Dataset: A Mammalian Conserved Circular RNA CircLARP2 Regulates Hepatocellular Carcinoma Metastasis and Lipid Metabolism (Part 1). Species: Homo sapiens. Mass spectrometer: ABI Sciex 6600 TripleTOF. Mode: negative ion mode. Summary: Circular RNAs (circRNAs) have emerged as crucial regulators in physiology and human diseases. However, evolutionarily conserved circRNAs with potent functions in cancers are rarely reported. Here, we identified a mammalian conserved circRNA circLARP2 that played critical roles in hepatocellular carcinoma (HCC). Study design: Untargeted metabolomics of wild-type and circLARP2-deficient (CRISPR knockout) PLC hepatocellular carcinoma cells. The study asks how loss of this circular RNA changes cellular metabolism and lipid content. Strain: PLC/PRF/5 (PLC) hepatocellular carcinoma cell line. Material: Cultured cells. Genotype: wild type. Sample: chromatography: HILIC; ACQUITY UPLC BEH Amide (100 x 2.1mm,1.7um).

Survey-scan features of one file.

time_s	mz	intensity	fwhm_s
441	731.538	3.3e5	9
441	1506.760	1.5e5	6
441	991.483	1.4e5	7
441	799.525	9.9e4	9
442	923.495	2.7e5	7
443	735.533	5.2e5	9
443	675.511	1.1e5	7
444	893.523	9.6e4	9
445	690.453	4.1e5	6
445	732.522	1.0e5	5
445	758.441	9.4e4	5
446	1442.805	1.6e5	7
447	1167.705	6.2e5	9
447	1235.692	1.4e5	7
447	861.493	1.4e5	20
448	1516.843	3.5e5	8
448	1159.646	2.2e5	8
448	1337.724	2.0e5	8
449	949.511	5.8e5	11
449	1269.736	4.7e5	8
449	1085.485	1.5e5	9
449	1079.466	1.1e5	9
450	824.536	2.8e5	9
450	1082.654	2.8e5	7
450	1017.501	2.6e5	10
450	769.505	1.9e5	25
450	1011.480	1.2e5	8
450	939.480	1.0e5	7
450	1223.730	9.7e4	10
451	706.505	2.1e5	10
452	734.501	2.2e5	17
452	780.485	1.5e5	8
454	843.507	2.2e5	8
455	1370.783	4.7e5	7
455	301.932	1.5e5	15
455	592.437	1.3e5	11
455	1621.720	1.2e5	5
455	894.584	1.2e5	5
456	652.458	6.9e5	9
456	701.526	3.9e5	8
456	1423.279	3.7e5	8
456	829.535	3.6e5	9
456	1108.629	3.0e5	7
456	743.489	3.0e5	9
456	678.474	2.8e5	12
456	756.521	1.9e5	10
456	1438.755	1.9e5	10
456	897.523	1.4e5	9
456	1407.699	1.0e5	7
457	794.510	1.1e6	8
457	1490.764	8.8e5	9
457	1388.782	5.6e5	7
457	1558.751	2.4e5	8
457	1384.770	2.1e5	5
457	1030.613	2.0e5	7
457	1453.761	1.9e5	5
457	1431.267	1.6e5	5
457	1491.265	1.4e5	8
457	1397.777	1.3e5	4
457	1454.266	1.2e5	5
457	1465.262	1.2e5	4
457	832.861	1.1e5	9
458	1355.291	1.0e6	5
458	994.635	3.1e5	8
458	1412.748	2.9e5	8
458	1484.747	2.7e5	8
458	1506.741	1.5e5	8
458	1456.766	1.4e5	4
458	862.498	1.3e5	9
458	708.464	1.1e5	8
459	887.509	1.0e6	18
459	1552.735	2.0e5	9
459	1023.483	1.8e5	19
459	956.565	1.7e5	6
459	949.476	1.6e5	10
459	1440.763	1.3e5	8
459	1493.771	1.2e5	5
460	955.497	4.2e5	17
460	794.558	4.0e5	9
460	770.504	2.0e5	10
460	800.539	1.3e5	4
460	806.500	1.3e5	9
460	907.537	1.1e5	8
460	866.519	1.1e5	7
460	760.556	1.1e5	8
461	719.490	5.1e5	12
461	1516.842	4.5e5	9
461	937.509	2.2e5	5
461	901.549	1.2e5	6
461	1018.468	9.9e4	11
461	1085.453	9.5e4	9
461	850.553	9.4e4	21
462	922.563	3.6e5	7
463	1167.705	9.2e5	8
463	1107.683	1.6e5	8
463	1061.678	1.2e5	8
464	1287.683	4.8e5	8
464	760.516	2.9e5	19
464	1211.635	2.4e5	6
464	1355.672	2.0e5	4
